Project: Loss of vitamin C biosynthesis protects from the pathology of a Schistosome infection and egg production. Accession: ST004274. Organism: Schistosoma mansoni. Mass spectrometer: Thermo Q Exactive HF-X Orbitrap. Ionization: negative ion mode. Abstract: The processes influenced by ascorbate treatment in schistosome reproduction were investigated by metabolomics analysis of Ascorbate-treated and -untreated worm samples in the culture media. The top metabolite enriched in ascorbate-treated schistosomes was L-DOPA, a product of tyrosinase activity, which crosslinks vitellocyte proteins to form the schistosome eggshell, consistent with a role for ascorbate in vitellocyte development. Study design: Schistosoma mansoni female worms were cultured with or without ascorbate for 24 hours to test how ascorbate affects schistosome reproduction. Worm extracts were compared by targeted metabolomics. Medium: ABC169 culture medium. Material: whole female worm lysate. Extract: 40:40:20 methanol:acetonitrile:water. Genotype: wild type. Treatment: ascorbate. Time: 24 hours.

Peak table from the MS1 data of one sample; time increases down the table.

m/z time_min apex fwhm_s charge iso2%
222.135 7.04 6.2e5 27 - -
275.054 7.04 4.5e5 23 - -
197.013 7.04 2.7e5 6 - -
662.102 7.04 1.2e5 19 - -
284.775 7.04 1.2e5 10 - -
173.118 7.04 9.8e4 47 - -
159.103 7.04 9.7e4 47 - -
105.019 7.06 2.4e6 5 - -
172.832 7.06 5.7e5 17 - -
165.021 7.06 3.1e5 6 - -
397.116 7.06 2.0e5 14 - -
383.115 7.06 1.7e5 8 - -
83.014 7.06 1.0e5 22 - -
327.182 7.06 1.0e5 24 - -
88.040 7.08 1.6e6 66 1 -
214.974 7.08 6.9e5 9 - -
96.960 7.08 2.8e5 5 - -
216.970 7.08 2.2e5 16 - -
385.975 7.08 1.6e5 23 - -
573.115 7.08 1.0e5 17 - -
215.028 7.09 5.5e5 18 - -
227.104 7.09 2.6e5 7 - -
94.030 7.09 1.3e5 23 - -
118.051 7.11 2.2e6 7 - -
171.066 7.11 1.1e6 10 1 -
293.069 7.11 6.9e5 7 - -
283.030 7.11 5.3e5 32 - -
127.076 7.11 3.2e5 9 - -
149.045 7.11 2.5e5 13 - -
114.079 7.11 2.5e5 40 - -
217.090 7.11 2.2e5 20 - -
559.183 7.11 9.4e4 14 - -
366.109 7.13 2.4e6 13 1 -
156.999 7.13 3.5e5 39 - -
136.991 7.13 2.1e5 53 - -
217.025 7.13 2.0e5 17 - -
106.023 7.13 1.5e5 9 - -
202.083 7.15 2.7e5 14 - -
369.110 7.15 2.6e5 13 - -
154.966 7.15 1.5e5 16 - -
211.084 7.17 3.8e5 10 - -
217.024 7.17 2.7e5 33 - -
284.126 7.17 2.3e5 8 - -
784.150 7.17 1.8e5 10 - -
218.078 7.17 1.6e5 17 - -
253.217 7.17 1.2e5 34 - -
427.127 7.17 1.1e5 13 - -
374.076 7.17 1.0e5 13 - -
332.147 7.19 2.8e5 6 - -
168.043 7.19 1.8e5 8 - -
95.025 7.19 1.4e5 24 - -
259.130 7.21 1.1e6 15 1 -
137.987 7.21 5.6e5 25 - -
275.044 7.21 2.8e5 8 - -
223.138 7.21 9.1e4 22 - -
136.863 7.23 1.5e5 6 - -
121.054 7.23 1.5e5 8 - -
141.049 7.23 1.3e5 14 - -
260.036 7.23 1.2e5 8 - -
131.054 7.23 1.0e5 8 - -
237.092 7.25 1.8e6 6 - -
242.052 7.25 5.1e5 19 - -
232.094 7.25 4.0e5 20 - -
144.992 7.25 3.7e5 7 - -
79.957 7.25 3.2e5 7 - -
165.015 7.25 3.1e5 16 - -
122.025 7.25 2.9e5 50 - -
89.040 7.25 2.0e5 47 - -
96.977 7.25 2.0e5 17 - -
130.062 7.25 1.8e5 12 - -
132.946 7.25 1.6e5 27 - -
157.006 7.25 1.5e5 11 - -
387.060 7.27 9.8e5 11 1 -
142.998 7.27 7.0e5 13 - -
187.098 7.27 5.7e5 9 - -
154.947 7.27 2.7e5 43 - -
179.013 7.27 1.5e5 12 - -
95.980 7.27 1.1e5 15 - -
130.051 7.28 1.9e6 11 - -
101.061 7.28 1.3e6 5 - -
172.958 7.28 9.2e5 44 - -
164.980 7.28 4.1e5 11 - -
290.088 7.28 2.2e5 10 - -
215.053 7.28 1.7e5 22 - -
302.136 7.28 1.3e5 23 - -
119.032 7.28 1.3e5 56 - -
259.105 7.28 1.2e5 6 - -
181.060 7.28 1.0e5 24 - -
215.012 7.28 9.7e4 20 - -
323.079 7.30 7.5e5 16 - -
215.092 7.30 6.9e5 17 - -
74.025 7.30 4.4e5 24 - -
170.997 7.30 4.0e5 12 - -
146.025 7.30 2.2e5 75 - -
299.064 7.30 2.1e5 10 - -
188.068 7.30 1.8e5 14 - -
255.159 7.30 1.1e5 13 - -
140.035 7.30 1.1e5 17 - -
165.059 7.32 4.7e5 12 - -
76.970 7.32 2.3e5 15 - -
